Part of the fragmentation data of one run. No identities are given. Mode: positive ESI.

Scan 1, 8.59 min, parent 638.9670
mz|relative abundance (%)
81.032|31
115.077|33
117.094|92
157.105|46
157.126|35
175.137|86
186.126|36
215.154|34
233.176|36
303.148|31
305.158|26
325.203|100
331.213|50
337.108|92
338.113|43
371.244|29
387.243|26
389.256|87
390.264|23
429.293|24
447.302|58
505.303|25
505.343|52
545.373|26
563.380|64
621.429|48
635.425|42
635.490|66
636.431|32
637.435|47

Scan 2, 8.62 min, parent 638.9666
mz|relative abundance (%)
99.082|31
117.093|78
157.106|30
157.124|43
175.134|55
233.177|76
255.159|33
305.159|32
313.201|27
325.204|67
331.202|25
337.111|100
371.242|29
389.258|59
390.255|27
429.293|30
447.298|54
448.306|26
505.335|52
563.376|37
621.429|58
635.431|48
635.493|26
636.409|26
636.467|32
637.369|49
637.452|58

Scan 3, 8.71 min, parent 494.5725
mz|relative abundance (%)
105.033|3
494.571|100

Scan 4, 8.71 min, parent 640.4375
mz|relative abundance (%)
89.062|2
115.077|5
117.091|2
133.089|2
173.122|2
177.111|3
305.159|3
317.177|2
325.201|6
337.107|7
353.191|2
445.284|2
637.376|3
637.464|5
637.516|5
638.364|2
638.442|2
638.515|5
640.436|100

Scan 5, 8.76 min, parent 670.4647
mz|relative abundance (%)
117.093|3
157.106|1
175.135|2
186.125|1
313.194|1
331.197|1
337.109|1
365.137|1
371.245|2
389.260|1
445.289|1
505.343|1
563.364|1
621.422|1
622.420|1
667.368|1
667.470|3
667.516|6
668.448|1
668.526|3
670.465|100

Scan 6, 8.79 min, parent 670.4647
mz|relative abundance (%)
87.047|1
99.083|1
117.093|3
157.105|1
175.135|3
186.126|1
197.114|1
233.180|1
291.229|1
313.198|1
337.111|1
365.142|1
389.257|2
447.297|2
505.337|2
506.347|1
563.383|2
564.387|1
621.420|1
667.413|1
667.519|3
668.449|1
668.521|1
670.465|100

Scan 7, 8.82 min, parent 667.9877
mz|relative abundance (%)
99.083|29
115.077|17
117.093|56
157.108|38
175.135|100
186.127|42
215.147|16
233.177|51
255.157|21
291.225|20
313.197|31
331.215|56
337.104|33
371.254|25
389.258|56
447.298|47
487.332|16
505.343|77
506.343|25
563.381|46
564.388|26
621.422|53
622.433|24
664.463|25
665.435|26
665.492|39
666.451|17

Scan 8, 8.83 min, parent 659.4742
mz|relative abundance (%)
81.035|15
99.082|23
108.087|9
115.077|45
117.093|100
136.062|9
157.108|22
157.125|28
175.136|71
176.137|10
186.127|16
233.177|36
255.159|13
291.221|9
313.203|35
331.211|27
371.249|25
387.237|10
389.254|61
390.259|13
429.288|10
445.286|15
447.298|72
448.303|18
487.331|14
503.332|9
505.339|53
506.346|16
561.365|9
563.382|46
564.392|22
619.412|9
621.426|36
622.429|20
657.496|29
659.466|17

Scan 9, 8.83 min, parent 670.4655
mz|relative abundance (%)
99.082|1
115.078|1
117.092|2
149.060|1
157.121|1
175.135|2
186.123|1
233.178|1
234.185|1
313.201|1
331.214|1
337.111|1
365.138|1
371.248|1
389.254|3
390.263|1
407.211|2
447.298|2
448.304|1
505.342|2
563.386|2
621.425|2
667.455|1
667.511|1
668.433|1
670.466|100

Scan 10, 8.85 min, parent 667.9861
mz|relative abundance (%)
99.083|34
108.088|24
115.077|63
117.093|97
157.104|35
157.123|39
175.135|47
186.126|32
278.994|26
313.194|25
325.200|23
331.211|27
337.110|33
365.136|22
366.142|19
371.247|23
389.258|84
390.262|39
407.202|18
425.352|20
447.299|100
487.326|29
505.340|51
561.365|20
563.385|65
621.425|47
664.478|22
665.388|18
665.457|34
665.503|52
666.441|18

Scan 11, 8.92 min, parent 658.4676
mz|relative abundance (%)
81.034|7
99.079|9
108.088|6
115.077|100
117.093|23
136.066|13
157.122|8
173.120|13
175.134|8
185.119|12
227.128|7
231.161|7
233.179|6
255.160|7
289.200|9
305.157|8
311.187|8
329.194|13
337.110|15
338.109|9
369.231|8
387.239|26
388.248|6
389.255|9
401.221|9
445.281|19
447.305|8
503.325|11
505.336|9
561.372|9
619.411|6
621.423|7
655.439|45
655.937|8
656.441|19
656.943|7

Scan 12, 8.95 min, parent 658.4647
mz|relative abundance (%)
115.077|30
117.093|10
305.159|8
311.188|4
329.196|6
387.239|9
445.287|6
447.291|6
632.437|7
655.439|100
655.939|63
656.440|30
656.945|9

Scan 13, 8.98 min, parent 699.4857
mz|relative abundance (%)
87.045|2
115.077|1
117.092|5
133.087|1
157.104|1
157.124|1
175.135|3
184.076|1
186.126|2
233.174|1
291.220|1
311.296|2
313.200|1
331.212|2
337.105|1
349.183|1
389.257|2
390.245|1
401.234|1
447.299|2
448.303|1
487.325|1
503.334|1
505.339|2
561.363|1
563.380|2
621.423|1
679.461|1
680.471|1
696.474|1
697.474|1
699.485|100

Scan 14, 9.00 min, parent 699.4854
mz|relative abundance (%)
87.047|1
99.082|1
115.077|1
117.092|4
133.087|1
157.104|1
157.126|1
175.132|2
186.127|1
233.175|1
311.298|1
313.205|1
331.213|1
337.105|1
371.242|1
389.255|2
390.259|1
447.296|3
505.338|2
506.348|1
563.380|2
564.383|1
621.420|2
679.471|1
680.472|1
696.457|1
696.487|1
697.475|1
699.484|100

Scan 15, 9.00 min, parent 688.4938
mz|relative abundance (%)
87.045|12
99.083|23
100.087|10
108.087|11
115.077|33
117.093|99
157.108|31
175.134|82
177.116|10
186.128|13
233.176|43
255.157|15
313.200|27
331.211|36
371.243|14
389.255|79
390.261|18
429.287|12
447.299|95
448.300|14
487.327|13
503.325|10
505.337|81
506.341|19
545.368|10
561.366|10
563.380|63
564.379|21
619.401|11
621.423|30
622.428|22
679.463|43
680.466|18
685.497|11
686.461|100
686.962|60

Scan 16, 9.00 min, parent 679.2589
mz|relative abundance (%)
87.047|4
99.084|3
108.088|6
115.077|2
117.092|6
157.125|4
175.134|4
337.107|45
338.112|10
365.139|100
366.143|22
367.146|3

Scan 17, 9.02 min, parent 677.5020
mz|relative abundance (%)
87.046|4
99.082|3
108.087|6
115.076|4
117.092|10
137.110|2
157.125|5
175.134|4
233.175|2
337.108|50
338.111|10
365.139|100
366.143|18
367.144|3

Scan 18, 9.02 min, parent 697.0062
mz|relative abundance (%)
99.082|24
108.087|16
115.077|30
117.091|84
157.108|62
175.133|100
176.139|20
186.127|43
215.146|12
233.176|62
244.168|14
255.161|19
313.201|36
331.210|27
337.111|14
389.251|77
390.256|32
429.284|14
447.294|92
448.300|35
487.332|19
505.335|72
506.341|21
563.383|64
621.420|55
622.422|23
679.463|54
680.477|14
693.464|46
694.470|36
695.473|37

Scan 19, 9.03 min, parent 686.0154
mz|relative abundance (%)
81.035|9
87.047|13
99.082|19
108.088|10
115.077|33
117.092|100
118.094|8
157.105|23
157.125|27
175.134|55
233.175|30
234.180|11
255.161|15
313.202|30
331.212|30
337.110|11
371.245|14
389.255|65
390.252|9
429.286|9
445.278|12
447.297|73
448.299|12
487.324|10
505.338|58
506.344|9
561.365|9
563.379|50
564.380|11
619.409|10
621.420|49
622.427|9
677.450|14
679.470|33
680.472|10
683.427|13

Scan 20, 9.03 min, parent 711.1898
mz|relative abundance (%)
87.046|19
99.082|13
101.097|6
108.088|64
115.076|24
117.092|38
133.088|7
137.108|37
157.123|40
166.130|19
175.135|35
186.125|14
195.152|11
215.151|9
233.179|34
291.213|8
313.195|9
337.108|20
365.139|100
366.144|87
367.146|14
371.237|11
389.252|10
447.296|22
505.343|13
506.345|9
563.380|11
621.422|9
622.423|8
642.443|8
679.471|10
707.494|12
707.972|8
708.477|17
709.409|6
709.500|12

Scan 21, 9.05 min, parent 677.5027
mz|relative abundance (%)
87.046|3
99.082|2
108.087|4
115.076|3
117.092|7
137.107|2
157.123|3
175.134|5
233.176|2
337.108|44
338.111|9
365.139|100
366.143|20
367.144|2

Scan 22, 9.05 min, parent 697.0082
mz|relative abundance (%)
87.047|17
99.082|29
115.077|91
117.092|97
133.090|17
157.104|38
157.122|32
175.133|70
177.120|17
185.119|21
186.127|38
215.170|17
233.179|56
313.200|38
331.211|56
371.248|18
389.253|100
390.257|17
401.230|26
445.274|19
447.294|81
448.299|27
505.341|80
506.353|18
563.381|78
564.385|18
621.429|50
679.462|65
680.463|17
693.458|81
694.470|55
695.470|31

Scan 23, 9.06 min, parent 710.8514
mz|relative abundance (%)
81.034|5
87.047|13
99.082|6
108.088|29
115.077|10
117.093|31
137.107|13
157.105|10
157.123|14
166.130|6
175.134|19
176.139|5
177.121|4
195.150|5
215.150|6
233.176|14
291.218|5
331.209|3
331.242|3
337.108|14
365.139|100
366.142|41
367.145|8
371.247|5
389.260|4
390.255|4
399.215|3
447.297|15
505.341|12
506.340|3
563.385|6
621.425|10
679.471|8
707.395|4
707.481|11
708.498|6

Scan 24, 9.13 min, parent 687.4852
mz|relative abundance (%)
81.034|7
87.047|8
97.066|7
99.081|7
115.077|75
117.093|22
133.087|7
173.119|11
175.135|11
185.117|7
186.127|6
233.175|8
253.140|6
311.186|21
313.200|8
329.203|8
337.112|10
365.141|7
387.238|30
388.236|6
389.259|15
445.280|14
447.302|13
501.308|7
503.327|12
505.341|12
506.341|7
561.365|13
563.386|9
619.411|13
661.452|8
684.458|100
684.960|77
685.375|7
685.464|35
685.973|12

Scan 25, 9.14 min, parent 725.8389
mz|relative abundance (%)
115.076|3
117.092|9
157.107|3
157.124|5
175.133|5
233.176|3
313.201|4
342.220|2
351.227|3
371.244|3
380.248|5
389.257|4
409.271|7
429.285|3
438.294|6
438.794|5
447.297|11
467.327|5
468.321|2
496.333|6
496.840|4
505.338|6
525.350|3
554.382|3
554.881|2
563.383|8
583.396|3
621.331|3
621.419|5
661.460|2
679.462|6
723.396|5
723.497|3
725.838|100

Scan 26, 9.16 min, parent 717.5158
mz|relative abundance (%)
108.088|19
115.076|34
117.092|87
157.104|35
157.124|32
175.135|100
186.125|23
215.146|23
233.176|42
291.220|19
313.200|47
331.210|32
337.106|17
351.228|17
371.243|21
380.249|49
380.751|21
389.255|68
409.270|52
409.775|26
429.287|19
438.293|72
438.795|25
447.295|79
467.312|60
467.812|21
496.338|41
496.834|22
505.337|83
525.360|31
554.382|23
554.879|20
563.383|50
621.423|50
679.468|42
715.532|26

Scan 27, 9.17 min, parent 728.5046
mz|relative abundance (%)
117.092|4
157.123|2
175.135|3
186.125|1
233.176|1
313.201|1
337.108|1
389.251|3
447.298|5
505.339|2
563.384|2
621.421|3
679.466|2
724.974|3
725.504|40
725.841|51
725.979|1
726.174|34
726.507|16
726.844|8
728.505|100

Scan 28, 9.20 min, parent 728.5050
mz|relative abundance (%)
99.081|1
115.075|1
117.093|3
157.105|1
175.134|3
186.126|2
215.147|1
233.176|1
255.156|1
313.202|1
331.211|1
337.110|1
371.241|1
389.253|2
390.260|1
429.290|1
447.298|3
448.300|1
505.341|3
506.340|1
563.378|2
564.378|1
621.419|1
622.423|1
679.464|2
680.471|1
724.971|1
725.506|20
725.839|21
725.982|1
726.174|17
726.507|8
726.845|3
728.505|100

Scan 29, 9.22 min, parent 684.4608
mz|relative abundance (%)
87.046|4
115.080|4
117.094|4
185.116|3
233.081|3
337.107|11
338.113|9
339.112|11
365.139|14
366.142|20
367.143|16
447.302|4
661.458|6
661.974|5
679.453|3
680.468|4
680.950|13
681.451|9
684.460|100

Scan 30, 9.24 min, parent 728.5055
mz|relative abundance (%)
99.082|1
115.077|1
117.092|3
157.105|1
175.135|2
186.125|1
215.146|1
233.177|1
255.159|1
291.214|1
313.200|1
331.210|1
337.109|2
371.244|1
389.253|3
390.255|1
447.297|3
448.302|1
503.318|1
505.337|2
506.341|1
563.382|3
564.386|1
621.423|2
622.421|1
679.467|1
680.474|1
725.504|18
725.839|19
725.995|1
726.173|13
726.507|6
726.843|3
728.505|100

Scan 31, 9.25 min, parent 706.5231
mz|relative abundance (%)
59.055|4
79.067|4
87.046|27
97.067|5
99.082|27
101.098|7
108.087|39
115.077|25
117.092|60
118.094|4
133.086|2
137.108|21
157.124|27
166.128|11
175.135|41
176.138|5
195.151|3
215.168|3
233.175|18
234.179|3
251.188|3
291.219|7
309.231|6
331.209|3
337.106|7
365.139|100
366.142|21
367.275|5
389.253|3
425.313|6
505.336|3
563.380|3
702.976|3
703.474|5
703.522|4
704.543|2

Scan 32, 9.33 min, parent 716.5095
mz|relative abundance (%)
99.082|7
115.076|25
117.092|20
157.103|6
157.123|12
175.134|17
186.126|9
233.177|13
313.202|6
337.105|6
351.227|7
371.243|10
380.249|8
389.254|16
409.271|20
409.772|10
438.295|14
438.794|9
447.297|21
448.297|6
467.312|18
467.816|9
496.337|12
496.833|9
505.337|20
506.342|6
525.357|14
554.380|9
563.381|13
621.420|9
679.469|9
690.484|6
713.480|100
713.986|81
714.481|35
714.983|8

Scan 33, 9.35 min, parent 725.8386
mz|relative abundance (%)
115.076|4
117.091|5
157.105|3
157.123|4
175.134|6
186.129|3
215.146|4
233.177|5
273.189|2
351.228|4
371.244|3
380.250|4
380.751|3
389.250|5
409.272|4
409.773|4
438.289|6
438.796|4
447.297|6
448.296|2
467.314|7
467.814|3
496.336|7
496.840|2
505.341|5
525.360|4
525.861|4
554.373|2
563.380|5
583.395|3
612.427|2
621.426|5
679.465|5
723.393|5
723.479|2
725.840|100

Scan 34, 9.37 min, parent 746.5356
mz|relative abundance (%)
81.035|10
99.082|19
108.088|10
115.075|15
117.092|100
137.108|10
157.107|24
157.124|34
175.135|61
186.125|30
233.177|30
255.160|15
291.220|22
313.198|18
331.212|18
337.108|10
371.242|17
389.253|57
390.255|11
445.279|10
447.295|79
448.298|16
505.338|65
506.342|20
563.384|54
564.383|18
621.422|41
622.430|15
679.467|33
680.467|13
725.835|21
737.509|40
738.513|12
744.177|18
744.513|18
744.850|13

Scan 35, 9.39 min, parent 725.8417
mz|relative abundance (%)
87.046|3
115.077|2
117.091|6
157.105|2
157.123|3
175.135|5
186.127|2
233.176|4
313.202|3
337.109|3
351.228|3
380.248|3
389.254|4
409.273|6
438.294|7
438.790|3
447.300|7
448.300|2
467.313|6
467.816|2
487.326|2
496.333|6
496.839|3
505.338|3
525.354|4
525.858|2
554.375|3
554.881|2
563.381|5
583.401|2
621.424|4
679.464|5
680.477|2
723.394|6
725.839|100

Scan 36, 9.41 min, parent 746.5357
mz|relative abundance (%)
81.033|14
87.046|19
99.082|24
108.087|12
115.076|25
117.092|98
157.105|26
157.123|36
175.135|81
186.126|34
215.146|11
233.176|37
291.218|15
313.202|24
331.212|28
371.244|18
389.254|73
390.255|20
445.279|22
447.296|100
448.300|25
503.322|16
505.336|90
506.339|26
561.368|13
563.379|74
564.385|20
619.413|12
621.425|64
622.430|19
679.468|55
680.464|18
737.507|37
738.508|16
744.513|14
744.856|11

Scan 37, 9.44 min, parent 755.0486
mz|relative abundance (%)
81.035|15
87.047|14
99.083|26
115.077|38
117.093|84
157.106|58
175.135|88
186.126|70
215.146|30
233.177|46
244.168|14
255.157|19
291.219|16
313.199|24
331.212|35
371.243|22
389.256|75
390.257|17
445.286|16
447.296|86
448.298|29
487.332|12
503.324|16
505.340|100
506.340|27
563.378|63
564.383|34
621.423|59
622.429|23
679.468|56
680.470|17
737.506|57
738.513|28

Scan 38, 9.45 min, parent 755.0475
mz|relative abundance (%)
81.033|19
99.082|32
115.078|63
117.092|100
157.105|55
175.134|74
177.121|16
186.126|65
215.145|15
233.176|45
244.165|18
255.157|23
313.201|35
331.212|37
371.247|18
387.237|15
389.252|100
429.287|16
445.236|19
445.280|21
447.296|96
448.298|23
503.322|22
505.338|98
506.343|22
561.366|14
563.381|93
564.386|21
619.409|29
621.420|80
622.426|24
677.452|15
679.464|69
680.482|19
737.509|47
738.510|21

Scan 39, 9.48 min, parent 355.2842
mz|relative abundance (%)
115.964|5
355.284|100

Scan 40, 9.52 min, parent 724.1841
mz|relative abundance (%)
87.044|36
108.088|27
115.077|55
117.092|100
157.122|61
175.135|56
186.126|26
233.176|41
313.205|28
331.213|30
351.228|25
380.247|49
389.257|37
409.273|69
409.769|36
438.291|88
438.794|32
447.291|61
467.314|62
467.813|68
496.336|70
496.838|41
505.343|40
525.351|61
554.377|50
563.377|41
583.403|30
583.901|24
621.416|60
641.943|22
679.467|37
680.469|36
720.491|30
720.993|51
721.493|44
721.513|43

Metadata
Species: Homo sapiens
MS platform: maXis
Preparation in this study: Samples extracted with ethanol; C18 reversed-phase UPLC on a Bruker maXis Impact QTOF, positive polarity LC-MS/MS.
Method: C18 RP-UPLC maXis Impact positive mode
Material: oral cavity swab
Clinical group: healthy late preterm infant
MassIVE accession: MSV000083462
